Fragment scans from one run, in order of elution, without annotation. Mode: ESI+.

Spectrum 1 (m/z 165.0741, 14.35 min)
       mz       int
===================
  94.8951         2
  96.0400         4
 103.0650         2
 107.8580         4
 120.1241         8
 121.9910         4
 123.0570        22
 123.8870         3
 136.0801       100
 137.1220        25
 146.1011         9
 146.9831        29
 148.0690         3
 160.9330         3

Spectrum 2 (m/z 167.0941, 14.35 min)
       mz       int
===================
 161.1031        25
 162.0891        29
 163.0531       100

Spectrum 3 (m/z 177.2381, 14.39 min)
       mz       int
===================
  54.8951         1
  69.0301         2
  79.0731         1
  81.0251        15
  83.0601         3
  93.0671         9
  95.0821        32
  97.0851         3
 107.0941        44
 107.9701         2
 109.1211         9
 121.1161       100
 122.1001         6
 135.1191        37
 136.1121         3
 149.1111        21
 150.1391         2

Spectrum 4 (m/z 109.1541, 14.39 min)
       mz       int
===================
  67.0441       100
  81.0841        27

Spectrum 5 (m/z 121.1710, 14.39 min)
       mz       int
===================
  79.0131        15
  93.0741       100
  93.9790         5
 105.1141        18

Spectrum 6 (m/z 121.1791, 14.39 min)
       mz       int
===================
  79.0131        12
  93.0421       100
  94.0801         6
 105.0481        15
 106.1441         1

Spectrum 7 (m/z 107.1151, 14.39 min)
       mz       int
===================
  79.0721       100
  80.0250         2
  91.0631        32

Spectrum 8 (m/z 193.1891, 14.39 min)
       mz       int
===================
  69.9840         5
  71.0930         2
  80.9600         1
  87.0991         6
 105.1201        39
 107.1471        30
 119.0891        13
 121.0410         2
 133.0951        18
 135.1031         6
 138.0340         2
 147.0881         1
 151.0311         1
 152.0140         3
 165.0391        35
 166.1041        11
 175.1481       100
 175.7971         4

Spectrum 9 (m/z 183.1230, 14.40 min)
       mz       int
===================
  70.0191         5
 110.0980         1
 115.0201         9
 127.1211        11
 138.1051       100
 139.1371         1
 165.0051        43
 166.1041         5
 167.0350         8
 180.1041         2

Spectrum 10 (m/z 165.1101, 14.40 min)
       mz       int
===================
  69.9411       100
  85.9790         5
  94.0090         6
  98.1180        16
 107.9490         8
 121.0040        17
 121.9801        15
 136.0811        32
 137.1051        43
 138.0961        60
 148.1611         6
 149.0960        13
 160.9430        12

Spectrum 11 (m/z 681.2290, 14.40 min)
       mz       int
===================
 245.0861        12
 246.0330         3
 274.1481         5
 302.1261        12
 303.0930         2
 380.1400        20
 381.1811         4
 420.1470         4
 437.1650        29
 438.1511         8
 500.1370         3
 518.1730       100
 519.1880        22
 546.1451         8
 636.2590        11
 637.1520         4
 663.2311        31
 664.2220        14

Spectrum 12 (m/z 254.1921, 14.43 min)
       mz       int
===================
  86.1060        17
 114.0600         7
 140.0811         5
 141.0100         9
 155.0861        60
 155.9241         4
 183.0301        17
 184.1171         3
 185.0881        50
 185.9471         7
 208.1860         2
 209.1560       100
 210.0760        24
 212.1600         4
 218.1531         2
 226.1581         9
 236.0400         6
 238.1500         3

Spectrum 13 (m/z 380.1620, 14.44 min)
       mz       int
===================
 220.1370        10
 237.2760        19
 249.0781        18
 265.0500        22
 291.0280        10
 293.2281        11
 309.1041        17
 323.1330        11
 333.0330        16
 334.0271        24
 335.2010        17
 337.1421        20
 351.1300        48
 352.1431       100
 353.1571        12
 361.1251        38
 362.0470        32
 363.0821        22

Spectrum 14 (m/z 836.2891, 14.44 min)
       mz       int
===================
 286.1710        11
 341.1730        10
 381.1910         6
 399.1891       100
 400.1991        22
 438.2350         8
 456.2021        40
 457.1050         9
 551.3030        10
 608.3221         6
 666.2321        59
 667.3370        18
 693.2090         6
 703.2161         9
 721.3101        42
 722.3240        14
 723.2991         8
 739.2711         7

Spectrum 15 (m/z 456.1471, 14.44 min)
       mz       int
===================
 143.0871         2
 171.0731        14
 266.1051         2
 268.0860         3
 284.1230        13
 285.1641         2
 286.0851        78
 287.1571        10
 295.1180         2
 313.1701         2
 340.2731         2
 341.1511       100
 342.0030        11
 399.2401        13
 413.0970         2
 421.1970         1
 438.2010        25
 439.2771         5

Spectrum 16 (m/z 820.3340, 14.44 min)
       mz       int
===================
 483.2411         6
 488.2531         6
 566.2661        16
 567.2811         6
 568.2311         5
 578.2290         4
 596.2661        45
 597.2651        14
 614.2780         6
 632.3000         7
 676.3140         5
 754.2941        23
 755.3611         5
 784.3271       100
 785.3530        25
 801.3450         4
 802.2891        11
 803.3071         3

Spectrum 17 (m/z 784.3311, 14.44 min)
       mz       int
===================
 285.1221         2
 313.0531         2
 426.1561         3
 465.1801         2
 483.2010        30
 484.1671        16
 550.2420         5
 551.2170         3
 567.2441         2
 568.2781        34
 569.2891        11
 578.2341         6
 579.2231         2
 595.1591         2
 596.2781       100
 597.2941        29
 766.3251        16
 767.2390         5

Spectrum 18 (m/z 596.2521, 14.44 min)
       mz       int
===================
 295.2601        12
 296.1290         3
 313.0960         3
 408.2381         7
 426.1100         8
 465.2220        20
 466.0821         6
 482.2531         4
 483.2171       100
 484.3451        34
 539.1930         3
 550.2271        13
 551.2321         6
 568.2441        97
 569.2510        32
 578.2340        45
 579.2430         6
 580.8950         3

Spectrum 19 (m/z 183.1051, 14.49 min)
       mz       int
===================
  70.0260         5
  86.0080         2
  98.0500         2
 127.1030        16
 138.1551        88
 155.1661       100
 156.0531        23
 157.0471        11
 166.1780         2
 175.9330         1

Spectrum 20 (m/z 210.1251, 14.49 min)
       mz       int
===================
 106.9610         5
 123.0761         4
 141.0580         9
 149.0991         4
 151.0921         4
 153.0960         6
 165.0290        64
 166.0370         9
 167.0271        17
 180.1520         6
 181.0380        19
 182.1011       100
 183.1401        22
 191.1360        10
 192.1361        19
 193.1220        14
 194.0271         4
 195.0460         7

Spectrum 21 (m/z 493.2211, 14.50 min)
       mz       int
===================
 236.2360         8
 352.1581        19
 379.1960        24
 380.1530        37
 394.2511        10
 418.0940        11
 447.1190        11
 448.1741        20
 449.2830        13
 450.3491        16
 451.1051         9
 461.2601         8
 464.3260        18
 465.1201       100
 466.1711        28
 475.2151        92
 476.2141        54
 484.8690         8

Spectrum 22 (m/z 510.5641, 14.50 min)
       mz       int
===================
 327.2180        22
 328.8061        27
 357.9501        20
 371.2061        23
 396.1741        31
 397.3681        36
 415.2731        34
 421.1121        21
 445.0760        18
 448.2661        21
 459.2961        37
 464.2251        24
 465.2310        22
 481.0520        30
 482.2010        48
 483.0500        53
 492.2170       100
 493.2261        65

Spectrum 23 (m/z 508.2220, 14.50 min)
       mz       int
===================
 268.1301        13
 363.2061        13
 377.0331        19
 379.9111        16
 391.2320        16
 394.0960        14
 395.0850        24
 462.2530        32
 463.2050        20
 464.1131        26
 465.1750        44
 472.2851        27
 473.1230        17
 480.2010        91
 481.2020        69
 490.2791       100
 491.2531        59
 496.0840        42

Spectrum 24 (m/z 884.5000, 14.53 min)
       mz       int
===================
 556.3171         5
 567.3231         4
 573.3110         5
 601.3340        11
 669.3751         7
 686.3710         4
 696.3840         6
 714.3961        19
 743.3301         3
 753.3881        13
 771.4400        27
 772.4290         4
 782.4330         5
 839.4041         6
 856.4490        69
 857.5070        13
 866.4581       100
 867.4171        24

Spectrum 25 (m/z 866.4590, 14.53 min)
       mz       int
===================
 491.1901        20
 532.2811        25
 548.1810        49
 549.2480        17
 566.2620        56
 567.1971        17
 583.2740        19
 651.3781        41
 661.2961        18
 679.3221        36
 696.4081        27
 753.4041       100
 754.3980        33
 781.3961        37
 838.4631        98
 839.4580        48
 848.4691        52
 849.4310        30

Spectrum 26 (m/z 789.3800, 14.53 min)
       mz       int
===================
 318.1541         2
 403.1541         2
 431.1641         4
 432.1861         1
 488.2341         6
 489.2581         1
 499.2851         1
 556.2051         1
 573.3181        24
 574.3310         8
 583.2650         3
 600.4871         1
 601.3330       100
 602.3240        25
 603.1641         1
 619.3051         2
 714.3951         1
 771.2690         2

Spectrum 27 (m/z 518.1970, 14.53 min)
       mz       int
===================
 172.0010         3
 203.0811        14
 217.0850         5
 222.0491         3
 229.0290         3
 245.0641       100
 246.0351        17
 274.0701        62
 275.1110         8
 302.0451        84
 303.0271        12
 371.1060        43
 372.0800        11
 399.0470         3
 473.1880        63
 474.1341        25
 500.1721        40
 501.1911        22

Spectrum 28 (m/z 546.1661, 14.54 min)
       mz       int
===================
 245.0550        10
 256.0401         5
 260.1681         2
 284.1020        13
 285.0531         3
 302.1030        16
 358.1090         7
 399.0930         6
 500.1561       100
 501.2061        37
 502.1140         2
 509.3031         3
 517.4161         9
 518.1771        90
 519.1541        13
 527.2311         7
 528.1611        22
 529.1680         9

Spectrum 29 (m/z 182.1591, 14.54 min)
       mz       int
===================
  70.0490         4
  84.1131        12
  86.1141        12
  87.0970         2
 113.0460         3
 115.1481         5
 125.0600         1
 136.1001         2
 153.1141        22
 154.1390         5
 155.0381        50
 156.0421        58
 165.1061       100
 166.1041        16
 167.0151         9
 168.1071         2

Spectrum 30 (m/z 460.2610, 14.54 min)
       mz       int
===================
 188.1761         6
 239.1391         5
 245.1790         6
 273.0731        26
 274.0261         5
 296.2601         3
 341.2780         4
 347.2021        12
 348.2061         3
 358.2381         4
 375.1821        36
 376.1381         7
 386.2350        76
 387.1260        17
 415.2721         8
 442.3411        17
 443.2531       100
 444.2460        23

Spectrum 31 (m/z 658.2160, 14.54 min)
       mz       int
===================
 381.0290        12
 492.2691        14
 498.1600        15
 515.0960        13
 527.1161        13
 541.0771        12
 544.2360        12
 545.3101        24
 546.2231        21
 576.1730        12
 612.2060        15
 613.3771        36
 622.3080        15
 629.1830        35
 630.2860        31
 639.2281        76
 640.2300       100
 641.1680        55

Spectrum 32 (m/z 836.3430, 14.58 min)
       mz       int
===================
 286.0911        11
 341.1631        20
 398.2350         6
 399.2041       100
 400.1251        12
 438.2010         6
 456.1081        67
 457.1641        19
 551.2560        23
 665.3141         9
 666.2841        48
 667.2590        11
 693.4200        10
 694.2530         6
 703.3000        25
 704.2430         7
 721.3281        51
 722.2911        24

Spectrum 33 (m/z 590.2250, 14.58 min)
       mz       int
===================
 443.1530        16
 446.2801        22
 474.0910        19
 476.1130        16
 492.1641        17
 499.1941        15
 524.1750        16
 545.1790        42
 546.1390        23
 554.1421        15
 559.2681        15
 561.1840        41
 562.1530        33
 563.2361        37
 571.2631       100
 572.2540       100
 573.1711        71
 574.3260        16

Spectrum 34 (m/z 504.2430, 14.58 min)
       mz       int
===================
 339.1860        17
 359.2220        13
 373.1431        42
 390.1360        27
 391.1360        13
 415.2480        27
 416.1840        14
 457.2801        21
 458.2121        20
 459.2310        18
 467.3281        13
 468.1831        39
 475.1960        33
 476.2641        47
 477.2281        17
 485.2260        40
 486.2170       100
 487.3020        25

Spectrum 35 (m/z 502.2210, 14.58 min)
       mz       int
===================
 300.1541        54
 343.1540        31
 371.1490        16
 387.0540        13
 389.1821        27
 403.1760        18
 454.3841        19
 456.2001        20
 457.2040        13
 458.3111        13
 458.9950        10
 466.2031        25
 472.3481        12
 474.1831        74
 475.1781        26
 484.1880       100
 485.1880        60
 486.0070        11

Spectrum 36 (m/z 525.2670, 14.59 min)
       mz       int
===================
 201.1141        13
 314.0141        18
 371.1240        17
 410.0561        16
 415.1481        26
 436.2310        14
 448.5261        13
 460.3430        15
 477.1540        18
 479.2660        19
 480.1910        28
 481.2220        14
 489.2130        32
 496.3040        43
 497.2080        57
 506.2061        50
 507.1821       100
 510.8181        17

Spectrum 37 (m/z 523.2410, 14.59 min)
       mz       int
===================
 376.2190        13
 377.1741        18
 393.1801        16
 408.1530        15
 410.1861        25
 411.1920        16
 424.2981        15
 452.1580        26
 476.1690        23
 477.1821        29
 478.2161        20
 480.0811        18
 494.2951        34
 495.2220        37
 496.1291        37
 504.2220        53
 505.1991       100
 506.1320        84

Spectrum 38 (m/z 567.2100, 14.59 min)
       mz       int
===================
 357.0771         7
 405.2301         7
 423.1600        10
 424.1301        10
 436.2071        15
 452.2430         8
 453.1050        11
 454.1770        15
 501.2401        10
 519.9551        16
 521.1841        16
 522.2471        21
 531.2480         9
 538.1771        28
 539.2451        17
 548.2590        57
 549.2751       100
 557.4840         7

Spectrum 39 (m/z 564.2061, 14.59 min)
       mz       int
===================
 405.1641         9
 417.1220        14
 421.2281         8
 451.2231        15
 452.1131        14
 502.2450         9
 503.2420         8
 505.1781         9
 518.2070        21
 519.0560        10
 520.9611        11
 522.1151         9
 528.2580        11
 534.1281         8
 536.1871        40
 537.1700        21
 546.2161       100
 547.0920        63

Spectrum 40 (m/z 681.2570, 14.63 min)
       mz       int
===================
 245.0901        12
 274.1871        10
 302.1341        12
 363.1190         5
 380.1521        30
 381.1440         5
 392.1360         4
 420.1640         6
 437.1920        48
 438.1760         7
 518.1351       100
 519.1270        24
 534.1220         4
 546.1191        11
 636.2101        21
 637.2241        10
 663.1971        29
 664.1810        13

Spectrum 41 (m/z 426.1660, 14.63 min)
       mz       int
===================
 217.1421         3
 245.0961        17
 246.0211         2
 295.9080         1
 298.6741         2
 378.6941         2
 380.1441       100
 381.1861        19
 407.0730         1
 408.1391        30
 409.2190         4

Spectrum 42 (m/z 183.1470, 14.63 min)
       mz       int
===================
  70.0461         5
  86.1231         2
 127.0801        14
 136.1551         4
 138.1201        82
 139.1311         6
 142.0900         2
 154.0421         2
 155.1281       100
 156.0830        20
 165.1571         3
 166.1891         2

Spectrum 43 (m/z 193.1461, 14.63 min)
       mz       int
===================
  69.9750         6
  71.0041         3
  87.0880         5
 105.1281        31
 107.1101        23
 119.1161         8
 133.1080        12
 135.0560         5
 137.0941         3
 138.0520         3
 147.0041         4
 150.1540         3
 152.0290         4
 164.0991         4
 165.0380        13
 166.1151        15
 175.1950       100
 176.0871         7

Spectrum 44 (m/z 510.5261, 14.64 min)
       mz       int
===================
 328.7381        16
 357.6631        14
 381.1320        14
 387.1050        19
 397.2031        20
 415.4001        14
 439.1200        13
 459.2591        14
 462.1411        12
 463.1171        17
 464.1320        14
 465.1430        14
 474.2661        13
 475.3221        14
 482.1351       100
 483.1520        29
 492.2370        70
 493.2061        52

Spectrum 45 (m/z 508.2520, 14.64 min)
       mz       int
===================
 323.1611        26
 324.2391        20
 379.2061        14
 418.1391        14
 448.1060        19
 460.3401        15
 461.1671        18
 462.2160        25
 463.1891        30
 464.1201        24
 472.1561        15
 480.2451        78
 481.2430        33
 489.3051        26
 490.1990       100
 491.1430        73
 492.2440        16
 496.0680        35

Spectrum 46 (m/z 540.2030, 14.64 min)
       mz       int
===================
 382.1520        23
 408.0941        24
 409.0800        14
 426.1770        18
 427.1631        30
 459.2021        25
 493.0970        14
 494.2161        19
 495.0130        19
 497.1121        14
 503.1540        28
 504.1711        14
 510.3560        33
 511.2121        73
 512.2421        49
 521.2421        90
 522.2200       100
 525.1270        15

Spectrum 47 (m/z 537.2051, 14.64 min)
       mz       int
===================
 357.3151         7
 365.1880         8
 373.1670         9
 424.2090         8
 425.0691         9
 438.2761        11
 471.2511        16
 472.0581         7
 491.3210        15
 492.1220        15
 493.1971        12
 501.2540        12
 502.1570        13
 507.1821         9
 509.2471        38
 510.0581        20
 519.2551       100
 520.2900        51

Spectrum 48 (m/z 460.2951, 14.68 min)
       mz       int
===================
 188.1401         4
 211.2551         2
 245.1771         8
 273.1700        22
 273.9661         5
 296.1570         5
 341.2160         6
 347.2580        11
 358.2081         5
 375.1781        26
 376.2191        11
 386.2551        74
 387.2161        11
 415.2650        13
 416.2471         2
 442.2650        18
 443.2761       100
 444.3600        13

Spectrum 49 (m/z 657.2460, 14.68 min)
       mz       int
===================
 526.0610        15
 541.2420        15
 542.2971        17
 544.1891        17
 558.1750        14
 596.2600        13
 610.2031        13
 611.0981        25
 612.2111        23
 614.2081        17
 620.1620        19
 621.2421        25
 628.3180        24
 629.2541        40
 630.3160        15
 638.1910        62
 639.2621       100
 640.1680        40

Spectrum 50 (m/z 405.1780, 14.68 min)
       mz       int
===================
 247.0710        22
 248.0590         7
 263.1051         9
 275.1111         7
 290.1471        13
 291.1261       100
 292.1111         9
 302.1010        19
 308.1071        10
 309.0881        13
 316.1201         8
 359.1591        11
 360.1501         6
 377.1760        15
 378.1331         7
 387.2471        15
 388.0980        65
 389.0481        15

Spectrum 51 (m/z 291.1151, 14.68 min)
       mz       int
===================
 247.0471        10
 248.0571         1
 261.2870         1
 262.1071         5
 263.0461       100
 263.9171        13
 272.1131         2
 273.0641         2
 274.0331         1
 281.0450        24
 282.0101         4
 288.0491         2

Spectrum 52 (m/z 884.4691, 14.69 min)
       mz       int
===================
 556.3481         4
 573.3301         4
 601.3190        13
 669.3990         6
 686.3461         3
 696.3080         5
 714.3710        21
 753.4150        13
 754.3801         5
 771.4120        26
 772.4391         6
 782.3121         5
 839.4490         7
 856.4380        64
 857.4340        18
 866.4100       100
 867.4380        33
 868.3710         4

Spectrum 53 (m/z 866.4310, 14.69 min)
       mz       int
===================
 509.1971        15
 532.2770        20
 548.2710        42
 549.3381        14
 566.2501        41
 567.2860        14
 651.3020        27
 679.2881        23
 696.3550        30
 735.4561        22
 753.3921        88
 754.3411        16
 764.3591        15
 781.4111        35
 838.4670       100
 839.4670        36
 848.4620        42
 849.4611        45

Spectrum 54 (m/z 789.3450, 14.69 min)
       mz       int
===================
 318.0311         2
 403.2600         4
 431.1871         4
 460.1150         2
 472.2770         1
 488.2631         6
 489.2031         2
 556.1490         3
 573.2781        36
 574.3201        11
 583.2270         3
 584.3331         1
 601.3231       100
 602.3290        35
 603.2840         1
 619.2571         1
 715.3440         1
 771.2400         4

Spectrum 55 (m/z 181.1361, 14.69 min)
       mz       int
===================
  68.0480         5
  70.0160        13
  84.0311         5
  86.0551        50
 111.0841        47
 112.1340         3
 113.0821        12
 115.0351         4
 124.1040         5
 125.0610         3
 136.0960        11
 151.9730         2
 153.0821       100
 154.0921         8
 164.0850         2
 165.0321        34
 165.9970         2
 167.0140         5

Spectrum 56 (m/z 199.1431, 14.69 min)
       mz       int
===================
  67.9851         8
  80.0230         5
 128.9531         8
 131.1391        12
 136.1181       100
 137.0941         4
 143.0661        32
 144.0770         5
 153.1131        83
 154.1341        43
 155.0251         9
 156.0791        10
 158.0801         6
 170.1591        24
 171.1720        50
 172.0670        27
 181.1051        36
 182.1161        14

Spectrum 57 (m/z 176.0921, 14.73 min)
       mz       int
===================
  80.0131         4
  80.9881         1
  82.0401        13
  92.0140         1
  94.1091         2
  95.1080         6
 107.9950         2
 120.0301         4
 131.0941         3
 132.1491        19
 134.0871        15
 148.1151       100
 158.0671        14
 158.9640         4
 161.0601         4

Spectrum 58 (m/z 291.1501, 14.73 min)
       mz       int
===================
 148.0981        83
 176.0871        40
 189.1790         6
 194.0730         6
 207.0531        10
 210.1601        18
 219.1250         4
 220.0930        25
 222.1660        12
 234.0420         5
 235.1091       100
 245.0671         6
 248.1401         9
 262.2310         7
 263.1730         7
 263.9890         9
 272.2280         5
 273.0230        14

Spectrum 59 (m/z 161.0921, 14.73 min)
       mz       int
===================
  67.9621        39
  93.1311         1
  94.1031        20
 106.0890         5
 116.0460         3
 119.0451         3
 131.1040         6
 132.0361         4
 133.0801       100
 134.0971         7
 143.1061         2
 143.9860         1
 149.0921         1

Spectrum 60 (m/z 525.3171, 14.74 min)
       mz       int
===================
 177.1741        15
 299.3200        18
 327.1230        16
 358.0271        18
 373.1731        17
 412.0760        23
 436.0791        17
 459.1590        17
 477.3021        22
 479.1230        30
 483.5911        18
 495.3751        17
 497.1620        51
 503.2881        24
 504.2700        15
 506.2371        36
 507.2501       100
 508.1360        41

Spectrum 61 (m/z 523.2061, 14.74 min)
       mz       int
===================
 350.2581        30
 358.1880        23
 364.0930        13
 377.2081        27
 393.0031        19
 410.1131        21
 411.0280        15
 462.3081        17
 476.1301        19
 478.1890        19
 479.1600        16
 491.0690        14
 494.1340        46
 495.2641        69
 496.2610        27
 504.2090        69
 505.1451       100
 506.0521        72

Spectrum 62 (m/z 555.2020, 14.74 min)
       mz       int
===================
 177.1161        13
 371.3201        12
 411.1770        12
 415.2380        28
 423.1371        14
 438.0600        14
 440.2331        25
 441.2360        20
 442.1210        14
 507.1320        14
 508.2230        14
 511.2251        13
 519.2690        21
 525.3600        16
 526.2350        25
 527.2170        30
 536.2560        73
 537.1791       100

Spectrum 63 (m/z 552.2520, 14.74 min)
       mz       int
===================
 328.3151        10
 421.1100        16
 438.1960        27
 439.1801        17
 440.2581        18
 489.1490        11
 495.8761        14
 504.2340        12
 505.1821        14
 506.2691        20
 507.1170        19
 508.3260        18
 516.1981        14
 524.1510        16
 525.2141        61
 534.2250       100
 535.1940        57
 540.1511        40

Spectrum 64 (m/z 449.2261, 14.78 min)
       mz       int
===================
 143.0761         3
 171.0911        22
 172.0810         3
 177.0430         2
 205.1651         4
 233.1350         3
 279.1920        82
 280.1461        10
 290.2410         4
 318.1360       100
 319.0110        19
 336.1781        16
 337.2671         3
 346.1230         5
 403.2050        12
 404.1871         4
 431.1960        19
 432.1551         3

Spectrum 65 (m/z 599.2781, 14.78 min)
       mz       int
===================
 211.0930         1
 282.1501         8
 283.0271         1
 290.2511         3
 318.0760         5
 361.0930         1
 395.1811         2
 452.2180        27
 453.2291         6
 486.1821         1
 570.4301         1
 571.3220       100
 572.3280        31
 573.1570         1
 581.2731         3

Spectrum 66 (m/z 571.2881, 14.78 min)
       mz       int
===================
 171.0521         3
 188.2210         3
 211.1410        12
 282.2061        58
 283.1960        15
 290.1631        53
 291.2310        17
 313.1110         3
 361.1581        10
 362.1701         3
 384.1260         4
 395.3181         4
 452.2310       100
 453.2201        27
 458.0940         2
 459.2971         3
 553.2921         3
 554.3580         2

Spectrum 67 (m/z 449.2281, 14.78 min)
       mz       int
===================
 143.0711         4
 171.0991        28
 171.9951         2
 205.1600         4
 279.1671       100
 280.1150        19
 290.0570         4
 318.1021        84
 319.0791        13
 336.1890        16
 337.3040         3
 346.1721         7
 347.1100         1
 403.2371        17
 404.2050         2
 431.1600        15
 432.1651         5

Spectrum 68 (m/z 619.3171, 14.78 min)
       mz       int
===================
 261.2070         8
 284.0400        10
 291.1351        10
 318.1391        88
 319.1620        16
 375.0171         9
 403.2101        75
 404.1200        24
 431.1471       100
 432.1581        25
 460.2350        42
 461.3081         8
 488.1741        89
 489.1490        19
 506.2231        12
 573.3691        27
 601.2921        33
 602.3080         7

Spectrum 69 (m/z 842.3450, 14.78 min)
       mz       int
===================
 359.0010        19
 564.2441        72
 601.2081        18
 655.2430        16
 712.2191        17
 715.3301        17
 729.2900        34
 744.3470        22
 781.2720        23
 789.3981        16
 805.2630        22
 813.1230        20
 814.3101        51
 815.3101        20
 816.1901        24
 823.1921        56
 824.3380        79
 825.3970       100

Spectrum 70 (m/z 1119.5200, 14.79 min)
       mz       int
===================
 353.2111         2
 381.2050         5
 410.2271         1
 438.2241        12
 439.1910         1
 551.2460         2
 569.2581        11
 739.3151       100
 740.3571        14
 761.3480         7
 762.3141         1
 790.3651         2
 818.3540        14
 819.3571         3
 852.3500         2
 913.3701         1
1101.4291         3
1102.4270         1

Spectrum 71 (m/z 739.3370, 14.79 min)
       mz       int
===================
 268.1341         5
 302.1571        31
 303.1610         4
 353.2321        20
 354.2480         3
 359.1481         9
 381.2420        26
 382.2630         4
 392.2251         5
 410.2671        23
 411.1671         3
 420.2220         8
 438.2290       100
 439.1801        15
 551.2021        13
 569.2590        90
 570.2410        27
 626.2560         3

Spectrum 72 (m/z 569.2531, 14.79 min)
       mz       int
===================
 171.0521         4
 189.1681        18
 193.0650         3
 284.1220         7
 285.0401         7
 302.1681        68
 303.1151         8
 311.1121         2
 358.2491         2
 359.1901       100
 360.0141        10
 381.2180         5
 482.1631        20
 483.2180         3
 494.2331         7
 524.2311         2
 551.2650        13
 552.1210         5

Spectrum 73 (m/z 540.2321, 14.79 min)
       mz       int
===================
 239.1471        28
 283.1281        42
 357.9711        64
 371.1770        32
 387.7740        35
 415.1451        60
 416.1701        29
 426.1780        28
 427.0741        30
 460.1760        30
 495.1571        81
 503.1451        40
 511.2420        95
 512.1690        99
 513.1801        36
 521.2170       100
 522.2330        93
 523.1400        69

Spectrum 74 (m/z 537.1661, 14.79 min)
       mz       int
===================
 262.0261        14
 373.0760        34
 374.1141        20
 392.0471        21
 409.2050        13
 424.0451        33
 426.3581        18
 471.2000        19
 471.9211        24
 489.2941        12
 491.2821        19
 492.3841        24
 493.2020        20
 509.2180        45
 510.0670        17
 519.1180       100
 520.1631        88
 525.6381        28

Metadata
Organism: Trichophyton erinacei
MS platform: Orbitrap Fusion
Study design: Culture broth extracts of the dermatophyte Trichophyton erinacei type strain were profiled by LC-MS and molecular networking to detect beta-lactam antibiotics. A pure penicillin G standard was run for comparison.
Medium: Sabouraud dextrose broth
Strain: IMI 101051
Extract: HP-20 resin, acetone eluate
Material: culture broth extract
Project: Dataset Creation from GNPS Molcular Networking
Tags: Hedgehog, Trichophyton, Benzylpenicillin
MassIVE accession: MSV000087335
